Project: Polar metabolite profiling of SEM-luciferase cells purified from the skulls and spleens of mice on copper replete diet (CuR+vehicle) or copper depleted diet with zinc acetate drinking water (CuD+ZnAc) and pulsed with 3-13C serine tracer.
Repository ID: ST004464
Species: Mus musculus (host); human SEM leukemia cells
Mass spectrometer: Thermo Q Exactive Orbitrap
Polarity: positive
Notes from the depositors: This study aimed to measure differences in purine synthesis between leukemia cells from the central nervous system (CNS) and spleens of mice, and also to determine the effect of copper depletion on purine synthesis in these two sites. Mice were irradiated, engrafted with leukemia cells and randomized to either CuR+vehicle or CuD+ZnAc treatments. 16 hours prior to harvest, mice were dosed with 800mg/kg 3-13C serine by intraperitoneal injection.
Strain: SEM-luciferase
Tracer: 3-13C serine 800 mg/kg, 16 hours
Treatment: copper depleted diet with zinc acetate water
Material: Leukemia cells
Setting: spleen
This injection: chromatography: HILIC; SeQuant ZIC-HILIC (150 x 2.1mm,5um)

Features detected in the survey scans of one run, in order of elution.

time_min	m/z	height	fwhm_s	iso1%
7.95	247.088	3.6e5	8	-
7.95	431.359	3.4e5	9	-
7.95	463.062	2.4e5	7	-
7.95	214.226	2.3e5	16	-
7.95	506.224	2.0e5	7	-
7.95	209.152	1.6e5	11	-
7.95	148.113	1.5e5	6	-
7.97	239.144	5.5e5	19	-
7.97	695.100	5.3e5	7	-
7.97	123.040	5.0e5	17	-
7.97	286.239	4.8e5	18	-
7.97	394.331	4.5e5	22	-
7.97	680.117	3.8e5	7	-
7.97	200.164	3.4e5	35	-
7.97	104.101	3.3e5	9	-
7.97	358.351	2.4e5	8	-
7.97	343.279	2.1e5	10	-
7.97	211.069	1.9e5	10	-
7.97	97.027	1.3e5	7	-
7.99	437.067	5.4e5	41	-
7.99	146.092	4.9e5	11	-
7.99	143.048	4.4e5	5	-
7.99	626.945	3.1e5	7	-
7.99	477.052	2.1e5	5	-
7.99	427.075	2.1e5	9	-
7.99	396.177	2.0e5	11	-
7.99	112.095	1.8e5	9	-
7.99	208.168	1.7e5	8	-
8.01	221.000	8.3e5	14	-
8.01	495.037	7.8e5	7	-
8.01	480.054	4.4e5	7	-
8.01	367.131	4.2e5	14	-
8.01	179.063	2.3e5	9	-
8.03	169.985	1.0e6	7	-
8.03	686.065	7.8e5	10	-
8.03	171.185	6.9e5	29	-
8.03	112.086	4.6e5	15	-
8.03	125.070	3.4e5	19	-
8.03	312.102	2.7e5	17	-
8.03	122.081	2.1e5	11	-
8.03	118.049	2.0e5	9	-
8.05	522.087	3.2e5	7	-
8.05	811.082	3.2e5	7	-
8.05	162.075	2.4e5	8	-
8.05	577.379	2.4e5	9	-
8.05	365.087	2.0e5	6	-
8.07	598.065	8.6e5	9	-
8.07	400.232	3.5e5	23	-
8.07	276.186	3.4e5	15	-
8.07	345.062	2.2e5	8	-
8.07	230.040	2.1e5	9	-
8.09	583.081	9.9e5	13	-
8.09	708.097	8.8e5	13	-
8.09	465.070	7.7e5	9	-
8.09	170.057	7.6e5	15	-
8.09	538.987	7.4e5	14	-
8.09	723.080	7.1e5	8	-
8.09	126.059	6.9e5	18	-
8.09	147.123	6.8e5	7	-
8.09	387.016	6.3e5	13	-
8.09	126.031	5.1e5	8	-
8.09	667.090	4.8e5	8	-
8.09	149.999	4.6e5	22	-
8.09	137.064	4.3e5	19	-
8.09	413.984	3.8e5	25	-
8.09	73.076	3.8e5	11	-
8.09	126.009	3.7e5	16	-
8.09	89.107	3.3e5	66	-
8.09	848.100	2.7e5	6	-
8.09	299.061	2.5e5	9	-
8.09	84.042	2.2e5	7	-
8.09	173.091	2.0e5	8	-
8.09	71.938	1.9e5	33	-
8.09	377.184	1.8e5	11	-
8.11	73.790	7.9e5	14	-
8.11	802.081	4.5e5	8	-
8.11	316.046	4.3e5	10	-
8.11	129.020	4.1e5	22	-
8.11	593.547	3.8e5	9	-
8.11	252.028	3.5e5	16	-
8.11	132.101	3.2e5	38	-
8.11	344.212	2.7e5	17	-
8.11	73.901	2.6e5	13	-
8.11	160.060	2.3e5	8	-
8.11	73.900	2.1e5	11	-
8.13	645.064	9.1e5	9	63
8.13	824.062	8.5e5	10	45
8.13	147.027	8.4e5	24	-
8.13	707.573	6.6e5	10	-
8.13	770.081	6.5e5	5	55
8.13	521.961	6.2e5	22	-
8.13	73.789	6.1e5	15	-
8.13	560.045	6.0e5	15	-
8.13	106.086	4.5e5	41	-
8.13	656.055	4.2e5	8	-
8.13	185.058	3.8e5	8	-
8.13	476.041	3.7e5	7	-
8.13	531.040	3.6e5	9	-
8.13	393.059	2.9e5	15	-
8.13	324.022	2.9e5	22	-
8.13	275.006	2.8e5	11	-
8.14	876.081	8.8e5	10	-
8.14	648.028	5.5e5	9	-
8.14	163.977	5.4e5	18	-
8.14	535.055	4.9e5	11	-
8.14	110.026	4.7e5	18	-
8.14	130.010	4.5e5	21	-
8.14	646.975	4.2e5	16	-
8.14	159.112	2.8e5	19	-
8.16	130.043	7.4e5	23	-
8.16	126.060	6.5e5	8	-
8.16	104.135	5.8e5	22	-
8.16	80.964	4.2e5	10	-
8.16	457.550	3.5e5	6	-
8.16	387.517	3.4e5	9	-
8.16	149.006	2.9e5	16	-
8.18	377.035	8.4e5	14	-
8.18	500.025	7.5e5	29	-
8.18	332.548	6.5e5	16	-
8.18	427.043	5.8e5	10	-
8.18	397.998	4.8e5	16	-
8.18	542.034	3.8e5	13	-
8.18	574.529	2.4e5	7	-
8.18	85.052	2.2e5	15	-
8.20	333.051	8.0e5	49	-
8.20	324.009	7.1e5	26	-
8.20	229.114	3.8e5	14	-
8.20	388.014	3.0e5	6	-
8.20	314.096	2.8e5	24	-
8.20	173.091	2.5e5	14	-
8.22	266.079	3.6e5	14	-
8.22	137.045	3.1e5	14	-
8.22	98.096	2.0e5	7	-
8.24	232.077	9.3e5	17	-
8.24	147.086	6.3e5	21	-
8.24	449.011	6.1e5	21	-
8.24	130.057	4.0e5	9	-
8.24	625.049	2.9e5	15	-
8.24	322.063	2.4e5	22	-
8.26	178.042	9.0e5	23	-
8.26	146.980	8.2e5	30	-
8.26	130.009	4.4e5	21	-
8.26	189.030	4.0e5	21	-
8.26	245.059	3.0e5	21	-
8.26	409.055	2.4e5	7	-
8.28	365.031	3.4e5	22	-
8.28	359.003	1.7e5	9	-
8.30	130.056	7.8e5	23	-
8.30	129.065	5.0e5	29	-
8.30	145.049	2.9e5	15	-
8.30	185.058	2.9e5	8	-
8.30	734.536	2.8e5	18	-
8.30	130.060	2.6e5	9	-
8.30	428.115	2.2e5	23	-
8.30	302.043	2.1e5	9	-
8.32	95.012	9.0e5	23	-
8.32	130.089	4.0e5	27	-
8.32	253.086	3.1e5	17	-
8.32	166.085	3.0e5	16	-
8.32	173.055	2.3e5	19	-
8.34	233.072	7.8e5	25	-
8.34	351.039	6.3e5	30	-
8.34	486.042	5.6e5	21	-
8.34	113.023	4.8e5	26	-
8.34	190.118	4.1e5	23	-
8.34	324.078	4.0e5	18	-
8.34	344.049	3.6e5	9	-
8.34	220.078	3.5e5	15	-
8.34	325.099	3.1e5	17	-
8.34	526.397	2.9e5	23	-
8.34	172.152	2.6e5	13	-
8.34	147.096	2.1e5	8	-
8.34	128.014	2.1e5	8	-
8.34	83.270	2.1e5	14	-
8.34	112.086	2.0e5	13	-
8.34	128.034	1.9e5	10	-
8.34	553.966	1.8e5	11	-
8.34	269.099	1.7e5	9	-
8.35	132.056	5.3e5	24	-
8.35	369.067	4.0e5	25	-
8.35	159.028	3.5e5	17	-
8.35	127.038	3.2e5	8	-
8.37	104.078	6.3e5	34	-
8.37	258.116	3.4e5	8	-
8.37	209.075	3.2e5	38	-
8.37	179.063	3.1e5	13	-
8.37	232.038	2.9e5	18	-
8.37	319.050	2.7e5	14	-
8.37	375.034	2.6e5	15	-
8.37	112.050	2.6e5	27	-
8.37	260.069	2.3e5	8	-
8.37	285.085	2.3e5	16	-
8.37	179.043	1.9e5	8	-
8.37	762.563	1.6e5	9	-
8.37	71.939	1.6e5	15	-
8.37	381.060	1.5e5	11	-
8.39	228.087	8.4e5	43	-
8.39	361.166	8.0e5	16	-
8.39	323.131	6.6e5	11	-
8.39	270.046	5.4e5	42	-
